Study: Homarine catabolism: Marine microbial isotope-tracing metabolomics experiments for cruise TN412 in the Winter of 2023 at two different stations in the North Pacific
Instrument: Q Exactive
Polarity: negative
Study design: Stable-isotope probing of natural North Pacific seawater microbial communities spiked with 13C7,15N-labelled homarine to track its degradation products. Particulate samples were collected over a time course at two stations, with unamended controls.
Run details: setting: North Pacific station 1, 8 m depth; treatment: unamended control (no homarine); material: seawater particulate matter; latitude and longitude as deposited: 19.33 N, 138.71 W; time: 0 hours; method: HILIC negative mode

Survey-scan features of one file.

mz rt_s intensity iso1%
83.024 694 2.2e5 -
107.035 694 1.4e5 -
91.029 694 1.0e5 -
132.056 694 8.1e4 -
249.970 694 8.1e4 -
92.024 694 6.5e4 -
144.975 694 4.9e4 -
136.051 694 4.8e4 -
173.045 694 4.3e4 -
171.066 694 3.9e4 -
123.901 695 7.6e4 -
250.947 695 3.0e4 -
195.051 695 1.1e5 -
204.913 695 5.4e4 -
157.086 695 4.3e4 -
114.935 695 3.0e4 -
228.932 696 1.3e5 -
171.006 696 9.4e4 -
88.039 696 8.8e4 -
125.899 696 3.7e4 -
158.007 697 2.1e5 -
318.096 697 7.1e4 -
176.044 697 3.7e4 -
197.022 697 3.3e4 -
143.071 698 5.8e4 -
61.005 698 5.3e4 -
154.061 699 2.0e5 -
171.102 699 4.5e4 -
234.932 700 9.6e4 -
61.036 700 9.4e4 -
230.917 700 4.6e4 -
212.018 700 4.4e4 -
84.008 701 9.4e4 -
77.968 701 7.7e4 -
176.929 701 5.1e4 -
313.931 701 4.4e4 -
147.029 701 4.0e4 -
196.936 701 3.6e4 -
228.915 701 3.4e4 -
300.980 702 8.7e4 -
78.966 702 7.7e4 -
117.091 702 7.7e4 -
300.904 702 6.0e4 -
209.934 702 5.2e4 -
143.034 702 4.9e4 -
216.921 702 4.7e4 -
322.886 702 4.2e4 -
227.057 702 3.0e4 -
100.039 702 2.4e4 -
101.023 703 1.6e5 -
406.903 703 1.4e5 -
292.892 703 1.1e5 -
170.996 703 7.4e4 -
96.984 703 7.1e4 -
233.924 703 5.3e4 -
135.970 703 4.0e4 -
192.988 703 2.4e4 -
134.972 704 1.6e5 -
163.999 704 4.4e4 -
364.890 704 4.4e4 -
124.064 704 2.3e4 -
286.912 705 2.2e5 -
174.954 705 2.1e5 -
310.902 705 1.2e5 -
61.017 705 1.1e5 -
288.909 705 8.8e4 -
189.076 705 5.3e4 -
74.024 705 4.7e4 -
155.946 706 1.5e5 -
235.953 706 7.5e4 -
126.002 706 6.5e4 -
205.071 706 6.3e4 -
150.937 706 6.0e4 -
228.070 706 5.8e4 -
127.025 706 4.4e4 -
234.921 706 4.1e4 -
157.011 706 4.0e4 -
407.902 706 3.4e4 -
109.040 707 1.1e5 -
91.029 707 1.0e5 -
61.002 707 9.9e4 -
137.035 707 3.2e4 -
550.568 707 2.6e4 -
127.947 707 2.6e4 -
163.061 707 3.5e4 -
134.960 707 3.5e4 -
346.872 708 4.4e4 -
156.954 709 9.9e4 -
79.956 709 6.7e4 -
146.965 709 4.2e4 -
212.877 709 3.5e4 -
159.066 710 7.8e4 -
61.027 710 7.7e4 -
169.098 711 8.3e4 -
211.037 711 6.5e4 -
168.049 711 5.2e4 -
99.008 711 4.0e4 -
211.277 711 3.9e4 -
168.024 712 4.4e4 -
130.027 713 4.9e4 -
180.926 713 4.3e4 -
212.132 715 5.5e4 -
284.268 716 8.3e4 -
204.913 716 4.4e4 -
226.936 716 3.5e4 -
339.904 716 2.8e4 -
239.140 717 4.1e4 -
82.960 717 3.7e4 -
314.886 717 3.6e4 -
72.992 717 2.9e4 -
61.004 718 6.6e4 -
187.061 718 5.5e4 -
138.032 718 3.6e4 -
203.092 718 3.3e4 -
116.034 718 2.5e4 -
99.044 719 3.5e4 -
351.029 719 3.1e4 -
212.018 720 4.7e4 -
294.904 720 4.3e4 -
395.019 720 4.2e4 -
145.050 721 7.1e4 -
329.047 721 5.3e4 -
280.104 721 4.5e4 -
195.051 722 1.8e5 -
127.050 722 8.1e4 -
214.081 723 1.5e5 -
91.029 723 8.5e4 -
311.036 723 7.1e4 -
191.056 723 5.8e4 -
146.024 723 4.7e4 -
250.948 723 3.5e4 -
131.034 723 3.2e4 -
203.020 723 2.9e4 -
167.043 724 2.0e5 -
61.017 724 1.3e5 -
207.036 724 7.3e4 -
273.009 724 6.2e4 -
107.035 724 1.7e5 -
109.040 724 1.7e5 -
132.056 724 1.5e5 -
61.036 724 9.2e4 -
82.029 724 3.9e4 -
331.115 725 7.2e4 -
135.970 725 4.1e4 -
314.886 727 4.0e4 -
173.045 728 1.1e5 -
131.045 729 1.1e5 -
61.027 729 7.0e4 -
171.102 729 2.9e4 -
92.049 733 1.2e5 -
385.073 733 9.9e4 -
469.055 733 3.9e4 -
91.039 733 2.5e4 -
377.086 734 2.2e5 -
404.105 734 1.2e5 -
219.051 734 1.1e5 -
379.083 734 7.2e4 -
235.953 734 3.8e4 -
157.086 734 3.6e4 -
172.970 734 2.9e4 -
346.056 735 9.7e4 -
61.027 735 6.3e4 -
72.992 735 4.5e4 -
107.035 736 1.9e5 -
91.029 736 1.4e5 -
92.024 736 6.6e4 -
77.968 736 4.0e4 -
109.040 737 2.0e5 -
65.013 737 1.3e5 -
129.091 737 1.1e5 -
82.040 737 5.6e4 -
86.024 737 4.9e4 -
155.946 737 4.1e4 -
131.035 737 3.7e4 -
114.019 737 3.4e4 -
91.021 738 2.2e5 -
74.993 738 9.1e4 -
140.965 738 6.8e4 -
228.932 740 1.8e5 -
222.915 740 1.2e5 -
214.080 741 1.9e5 -
250.948 741 6.1e4 -
246.930 741 5.3e4 -
328.879 741 5.2e4 -
156.954 741 4.4e4 -
334.896 741 4.0e4 -
150.937 741 3.7e4 -
414.846 741 3.6e4 -
113.023 741 2.6e4 -
166.028 742 4.6e4 -
314.886 742 4.2e4 -
143.070 742 3.7e4 -
168.027 742 3.3e4 -
154.061 742 3.1e4 -
204.913 743 6.4e4 -
199.170 743 5.2e4 -
392.864 744 4.4e4 -
129.018 744 2.3e4 -
212.017 745 5.8e4 -
167.057 745 4.5e4 -
